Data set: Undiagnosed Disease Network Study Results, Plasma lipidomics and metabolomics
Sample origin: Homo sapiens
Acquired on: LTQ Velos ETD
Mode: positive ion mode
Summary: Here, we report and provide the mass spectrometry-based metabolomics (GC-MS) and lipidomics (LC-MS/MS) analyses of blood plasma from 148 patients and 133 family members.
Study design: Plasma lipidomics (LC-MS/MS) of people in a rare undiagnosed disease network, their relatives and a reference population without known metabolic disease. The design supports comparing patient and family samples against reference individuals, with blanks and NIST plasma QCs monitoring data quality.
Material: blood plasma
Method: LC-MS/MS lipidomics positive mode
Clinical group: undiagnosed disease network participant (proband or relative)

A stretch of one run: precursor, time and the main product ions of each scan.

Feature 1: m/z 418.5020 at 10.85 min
dominant: 358.4448
major: 376.4555
minor: 377.4589

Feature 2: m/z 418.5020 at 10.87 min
dominant: 358.4436
minor: 359.4378	376.3834
trace: 401.3569

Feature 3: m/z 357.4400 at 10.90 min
dominant: 357.4387
minor: 356.4328	357.1469
trace: 357.2859	357.3004	357.3255	357.3454	357.3639

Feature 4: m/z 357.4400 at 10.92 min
dominant: 339.3009
minor: 169.1762	254.7183	270.3365	276.1436	282.9814	287.1365	296.3423	297.3646	301.2940	315.2166	329.3882	340.2792
trace: 129.0025	181.0302	190.0735	191.0159	198.1740	219.1288	227.2635	242.1834	246.7871	260.2574	273.2758	291.3030	295.3650	326.3094	348.1341

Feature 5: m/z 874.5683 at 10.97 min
dominant: 789.3399	792.3625
major: 575.6292	601.6346	790.2298	814.5886	816.6291	817.4905	856.5473	857.7998
minor: 532.5924	699.0532	756.5595	758.8643	793.3112	800.2735	815.5779	830.2260	837.7065	839.7313	842.5118
trace: 555.0234	577.6351	603.5339	759.5805	776.6716	786.8464	818.4579

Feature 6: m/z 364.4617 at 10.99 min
dominant: 346.3265	347.2391
major: 290.2837	304.1098	305.1852	323.2888
minor: 149.8851	196.1247	203.2015	247.0773	249.2733	272.3292	276.3141	277.1894	278.9499	289.3114	301.1707	306.1356	308.2815	309.2241	329.3720	336.2032	355.8112
trace: 99.1161	201.0400	225.9861	252.3000	254.2429

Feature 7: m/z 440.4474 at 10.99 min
dominant: 440.4481
minor: 128.9539
trace: 94.0310	111.0088	128.8396	168.1683	172.0470	323.2286	358.1518	394.9319

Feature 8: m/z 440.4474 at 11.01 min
dominant: 381.1098	422.3939	423.2361
major: 399.2672
minor: 213.0350	323.1617	352.2481	353.2018	354.8760	356.0237	358.1358	359.1568	366.3487	380.4585	382.2965	383.1405	404.2996	428.8983	431.8303
trace: 157.0518	269.1388	327.3434	339.3190	341.0052	363.2438	384.0638	397.2387	432.4431

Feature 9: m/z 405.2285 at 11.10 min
dominant: 387.3887
major: 307.3073	321.1593
minor: 263.2591	293.2143	319.9252	322.9713	345.2292	347.1585	373.3926	386.3647
trace: 123.1441	149.1746	162.1689	163.1678	207.2062	209.0077	235.2737	241.2331	261.2194	267.1092	271.3181	289.1411	317.3058	318.2481	359.4288	375.9207	388.3444

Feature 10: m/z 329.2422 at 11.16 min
dominant: 311.1954
major: 247.0678	251.0454	252.9176	255.1544
minor: 244.9584	269.2183	271.1972	300.1846
trace: 137.0405	165.1499	175.0949	181.2133	185.1581	193.0475	215.1344	224.1641	227.2008	237.2762	239.1050	242.2823	244.1662	273.8733	284.0919	287.1770	293.1802	297.2092	312.3052

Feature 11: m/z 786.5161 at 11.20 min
dominant: 184.0732
minor: 705.4661
trace: 124.9992	128.9530	164.9198	480.4417	481.2146	487.2816	619.4011	701.4064

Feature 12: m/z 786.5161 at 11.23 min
dominant: 184.1361	701.4193
major: 705.5653
minor: 546.4891	568.4787	702.4017	704.0588	704.8165	726.3529	727.5001	728.5038	729.5239	768.6207	769.5143
trace: 445.2342	479.4111	481.1806	502.3441	569.8481	642.3701	647.4430	683.2477	691.0939	714.1255	715.7032	725.3021	742.1574	745.3784

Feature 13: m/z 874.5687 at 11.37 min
dominant: 789.4238
major: 792.3190	793.2336	815.4855	816.5065	856.8467	857.8196	874.5602
minor: 575.5372	601.5330	603.4369	710.5742	731.6134	756.2250	790.3467	814.2631	817.3595	830.4280	838.4827	843.4797
trace: 542.1284	577.6421	599.6093	656.2830	735.3083	787.0744	865.5579	866.6534

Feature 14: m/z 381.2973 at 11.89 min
dominant: 363.2322
minor: 295.9235	320.8851	323.1617	345.3911
trace: 165.1061	173.0362	193.1946	222.9892	229.1553	245.0368	247.1873	253.2758	265.1983	269.3134	293.2139	294.1947	296.9218	298.9132	321.9936	325.3347	337.9967	339.2802	346.3947	349.3696	353.2858	364.3012	372.7916

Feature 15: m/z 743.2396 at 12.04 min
dominant: 660.5360	661.4545
major: 658.2214	683.4691	684.5600	685.5061	725.5179
minor: 184.0666	581.4566	597.4722	623.5735	625.4762	627.4317	668.4359	682.8374	711.5481	724.8052
trace: 379.1763	595.3714	641.3842	655.8182	662.3755	669.4512	671.2686	675.4124	686.1656	699.3935	726.5663

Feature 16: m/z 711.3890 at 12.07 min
dominant: 626.4220
minor: 454.2908	625.4176
trace: 101.1190	103.9464	128.9537	159.8601	164.0629	182.9708	295.7304	362.3666	455.3039	524.0569	597.2744	628.3945	653.3288

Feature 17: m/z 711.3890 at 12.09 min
dominant: 626.4489	653.3009
major: 625.5133
trace: 385.2746	409.4615	437.4080	454.3954	455.3373	457.2939	459.3328	571.5013	627.2449	628.6535	629.4420	650.7618	651.4810	675.2953	693.0060	693.7092	694.6383

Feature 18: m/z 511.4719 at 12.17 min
dominant: 311.2405
minor: 329.3735	426.9627	493.4078	503.1466
trace: 111.1257	180.9607	183.2263	277.3446	278.0179	281.2148	293.2181	299.1368	344.9550	350.0385	369.1303	386.9486	404.9691	418.4617	423.4394	425.9607	429.1220	445.4565	453.2673	462.2097	468.1219	474.2865	475.5408

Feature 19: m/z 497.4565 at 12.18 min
dominant: 479.3988
major: 221.2151	297.2421	311.2443	412.0295	415.0265	437.1300	439.0527	480.3500
minor: 129.0993	197.1115	284.8595	295.0921	309.1006	315.0456	322.2738	327.2003	329.1306	333.1585	366.1841	410.2871	421.3517	441.3065	455.0605	488.8692
trace: 331.1603	345.0631	377.2662

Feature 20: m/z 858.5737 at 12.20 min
dominant: 773.2631	776.2899	777.1152	800.6734
major: 601.4227	738.6287	798.6315	799.6588	813.8844	814.5961	840.5178	841.7289
minor: 563.4822	576.1971	625.8031	657.5450	714.5023	717.2470	744.1077	750.2795	763.2568	774.1517	784.5518	797.0269	801.4773	802.7195	816.5284	823.0718

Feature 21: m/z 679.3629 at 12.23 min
dominant: 619.4328	621.4388
major: 594.0905	597.1328	620.4776	661.6201	662.5723
minor: 395.0785	561.8932	595.0302	605.6906	616.8828	618.5778	623.3519	647.5627	659.4854	660.7314
trace: 291.3003	551.0513	559.3942	563.4158	567.5569	574.5746	575.4622	602.2357	613.2284	634.7688	657.5908

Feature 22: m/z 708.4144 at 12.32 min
dominant: 621.3104
minor: 509.1851	565.2477
trace: 223.0538	271.2047	279.1147	335.1769	433.1505	453.1202	549.3903	626.4212	675.6917

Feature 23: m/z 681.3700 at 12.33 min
dominant: 607.2691	618.5080	621.2925	622.3446	623.3563
major: 599.2308	639.4154
minor: 549.3666	623.9719	628.2410	630.4736	663.5441
trace: 436.2380	485.2616	514.7496	561.6666	566.5124	593.4141	596.0131	596.7773	604.5266	607.8788	617.3344	637.0740	645.2980	650.5311	655.4482	662.4716

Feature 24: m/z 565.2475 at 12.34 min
dominant: 509.1910
minor: 271.1971	335.1667
trace: 215.1693	241.1795	279.1184	453.0950	547.4799

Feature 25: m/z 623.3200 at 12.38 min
dominant: 623.3170
major: 434.1575
minor: 433.1540	435.1602
trace: 147.1169	148.1199	159.0803	215.1434	216.1460	223.0516	244.9973	271.2061	272.2101	273.2132	279.1154	280.1169	295.1096	296.1129	321.0279	343.2222	377.0898	378.0941	454.1258	455.1266	510.1891	511.1916	549.3872	566.2542

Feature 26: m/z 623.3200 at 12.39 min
dominant: 567.2454
major: 511.1674	566.2948
minor: 336.1639	434.1506	510.1612
trace: 215.1457	216.1753	241.2176	242.2263	243.2398	271.1555	272.1596	273.1982	279.0591	280.1765	281.1244	335.1444	337.1502	433.1477	435.2217	454.0976	455.1398	509.1713	549.3885	565.3636

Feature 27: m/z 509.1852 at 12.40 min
dominant: 453.0679
minor: 222.9695	460.0731
trace: 237.0623	238.0331	279.0099	397.0235	454.0741	491.5136

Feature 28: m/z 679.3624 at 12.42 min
dominant: 679.3647
major: 621.3608
minor: 611.2947	619.3738
trace: 406.2067	428.2775	460.8338	520.4010	546.4190	555.4907	576.9637	583.9702	596.9427	598.0835	605.2589	623.6161	629.6710	643.3730	646.6589	649.4232	661.6387

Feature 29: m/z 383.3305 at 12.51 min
dominant: 365.3327
minor: 271.3052	301.3041	323.2274	325.3344	341.1327
trace: 135.1627	157.1499	163.1684	175.2012	187.1131	189.2371	225.2742	227.1525	229.2719	230.8879	239.1790	245.2873	253.2377	269.8219	298.8826	309.3526	324.2771	327.3091	339.1674	347.3372	355.3457	366.4387

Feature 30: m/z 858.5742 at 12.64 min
dominant: 720.6085
major: 773.0505	777.2795	798.3821
minor: 740.8878	756.6680	773.9239	776.2143	784.5679	800.1763	801.1630	822.3224	826.9742	828.3725	840.9208	849.4276
trace: 658.9387	694.3190	696.7939	715.4077	736.6084	741.5983	743.1881	759.6451	796.3365	814.5101	816.5433	846.8912

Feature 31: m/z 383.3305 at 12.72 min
dominant: 365.3462
minor: 163.1647	247.3050	271.0917	323.1205	366.4251
trace: 95.1325	137.1292	144.9912	147.1221	157.0081	159.1559	197.1373	215.2106	229.1854	239.2246	253.2654	257.2285	287.2265	299.0303	301.2290	303.2476	305.2752	325.1261	326.2878	327.1876	347.2887	355.2719

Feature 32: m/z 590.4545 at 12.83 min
dominant: 573.3373
major: 572.3672
minor: 183.8866	505.0428	509.0331	532.4790	554.1085
trace: 180.9673	369.1277	389.3406	427.1510	437.4116	441.2302	447.3445	449.2296	494.5019	498.4566	503.2801	505.7568	507.9795	513.4573	527.3103	529.3354	530.2234	536.5511	545.9924	546.9836	555.5670

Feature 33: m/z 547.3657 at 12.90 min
dominant: 529.5208
minor: 419.3898	462.0319	462.9673	487.2219	489.1027	511.5616	528.6349	530.4162
trace: 184.0075	262.1998	326.8241	363.1699	393.3796	427.3126	431.5150	435.3415	445.1307	460.3247	464.9775	465.9576	473.5386	497.5411	503.3155	504.2808	505.1366	515.6282	519.0651

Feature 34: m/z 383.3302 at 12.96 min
dominant: 365.2586
minor: 157.0292	163.1867	229.1696	247.2334	271.2700	323.3038
trace: 106.9875	123.0962	145.1509	159.0076	161.0310	175.1587	213.1790	243.1781	253.1677	257.2774	267.2209	285.2158	295.2094	296.3145	297.1674	298.0096	298.9153	301.0988	325.0414	355.3561	366.3139

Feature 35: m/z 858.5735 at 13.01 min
dominant: 128.9535	184.0733
minor: 93.8870	117.1193	208.9734	273.3092	358.7826	535.1029	693.5004	739.5385	797.7589	820.1797

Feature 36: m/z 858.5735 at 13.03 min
dominant: 773.3445	777.3669	798.3871	840.5076
major: 518.2357	716.2764	738.5357	739.5969	763.4926	774.1525	776.2468	799.4685
minor: 502.5788	594.4861	615.6093	639.4778	761.3121	775.1890	778.6977	797.0879	800.4119	801.1931	808.5125	809.3910	814.2723	827.0277	841.4080	849.0477

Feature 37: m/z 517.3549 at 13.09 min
dominant: 499.4149
major: 434.9305
minor: 432.0807	457.2233	459.2491	467.4580	481.4659	485.4646	500.4229
trace: 249.0781	255.1984	279.2338	295.2087	341.7166	357.0510	359.3360	363.3539	373.2920	376.3954	387.2643	405.4381	430.7497	432.9050	435.8626	441.4233	473.2709	475.2075	489.5078

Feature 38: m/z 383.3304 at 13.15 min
dominant: 365.2664
minor: 247.3035	301.0804	323.0342	366.2606
trace: 81.0866	109.0873	145.1391	149.1786	157.1163	159.1611	171.1208	175.1047	191.1682	213.1405	225.2538	229.1949	253.2851	257.2171	259.3157	271.1482	285.1189	299.0064	303.2021	325.1787	326.0010	337.2667	347.1056

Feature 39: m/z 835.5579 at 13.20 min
dominant: 219.1744
major: 308.1241	364.1868
minor: 336.1917
trace: 128.9527	163.1118	179.1065	184.0732	203.1429	252.0623	652.5977	776.5961

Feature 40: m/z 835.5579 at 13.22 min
dominant: 364.1792	582.2197
major: 219.2630	526.2585	688.5128
minor: 308.1780	525.5673	687.7835	744.5973
trace: 252.1888	470.3357	524.2161	580.3013	641.5554	685.8228	686.7310	742.5701	743.7927	750.6190	753.3540	754.3109	775.8364	776.6860	777.6631	799.8292	800.6502	817.5228	818.7167

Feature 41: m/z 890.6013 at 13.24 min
dominant: 808.3983
major: 805.3432	832.3079	872.3420
minor: 746.4088	806.2320	809.2858	827.3784	830.4865	831.4543	833.3114	844.4238	873.3570
trace: 511.2795	530.1237	591.4849	646.4938	724.0305	750.5996	760.5899	789.5806	803.3654	812.4850	822.4380	828.4055	834.3284	846.8670	881.5974

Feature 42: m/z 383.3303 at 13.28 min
dominant: 365.2190
minor: 157.1174
trace: 106.9770	109.0926	159.1423	161.0956	162.9820	171.0370	175.2001	189.1178	203.1046	213.0203	239.0652	245.1597	247.0880	257.2189	271.1092	297.8807	298.9235	301.0664	320.9425	323.0948	324.2428	325.1341	327.1170	341.2346	347.0518	366.3227

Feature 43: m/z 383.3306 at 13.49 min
dominant: 365.2880	383.3296
minor: 247.2978	271.2561	323.1394
trace: 151.1512	157.1235	161.1320	163.1064	171.1563	175.1978	192.9542	211.2514	219.1188	227.2263	229.0804	243.2622	257.2920	281.2661	285.2192	295.2279	297.9888	301.2181	309.2174	324.3442	325.3021	341.0456	342.9481

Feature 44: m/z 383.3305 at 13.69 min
dominant: 365.2337
minor: 157.1335	163.1797	247.2400	271.2672	298.7453	300.8271	323.2518	366.2682
trace: 145.0767	149.1724	158.9495	161.0640	171.1650	175.0749	213.2357	215.1719	221.1923	225.2069	243.2119	257.2708	283.3011	285.3108	309.1919	325.1884	327.1645	347.1654	351.3332

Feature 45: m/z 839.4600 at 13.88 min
dominant: 286.9633
trace: 569.3034	720.6441	821.5306

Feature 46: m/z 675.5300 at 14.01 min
dominant: 184.0733
minor: 185.0770	186.0777
trace: 124.9998

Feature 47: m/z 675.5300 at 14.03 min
dominant: 183.9965
major: 184.9961
minor: 185.9674	657.5267

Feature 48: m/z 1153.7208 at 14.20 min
dominant: 1068.3496	1071.4071	1072.1024	1108.9950
major: 573.4471	601.1205	813.3253	993.5466	1067.1562	1069.2599	1093.6119	1104.3911	1115.0461	1122.4093	1136.4869
minor: 799.6409	819.7291	867.7625	966.6724	1003.7327	1009.8039	1038.9907	1070.4437	1095.6320	1096.7915	1100.2292	1124.2245	1131.5404

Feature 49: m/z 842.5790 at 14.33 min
dominant: 574.4803
major: 184.0732
minor: 659.4619	698.4730	757.5399
trace: 122.9303	128.9539	210.8426	310.2258	334.3627	342.2343	725.1384	727.7377	826.4865

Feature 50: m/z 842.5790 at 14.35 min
dominant: 757.5059
minor: 783.4949	824.6505
trace: 430.3972	575.5182	659.5202	688.6619	699.6071	702.8025	723.8260	739.5363	758.3704	759.9374	760.5602	766.7082	781.6567	782.6453	784.5984	785.3951	798.6227	806.4300	812.6943	825.6223

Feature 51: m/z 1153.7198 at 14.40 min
dominant: 989.8383	1068.7891	1069.4449	1070.1995
major: 413.2569	545.3649	773.7022	774.5571	788.1675	832.5067	874.1859	935.5519	950.5872	969.6028	970.7554	1038.3258	1051.7648	1072.0208	1085.0355	1100.0953	1109.6899	1112.1086	1133.7880	1142.2081
minor: 539.3763	585.5118	923.5941	1135.6317
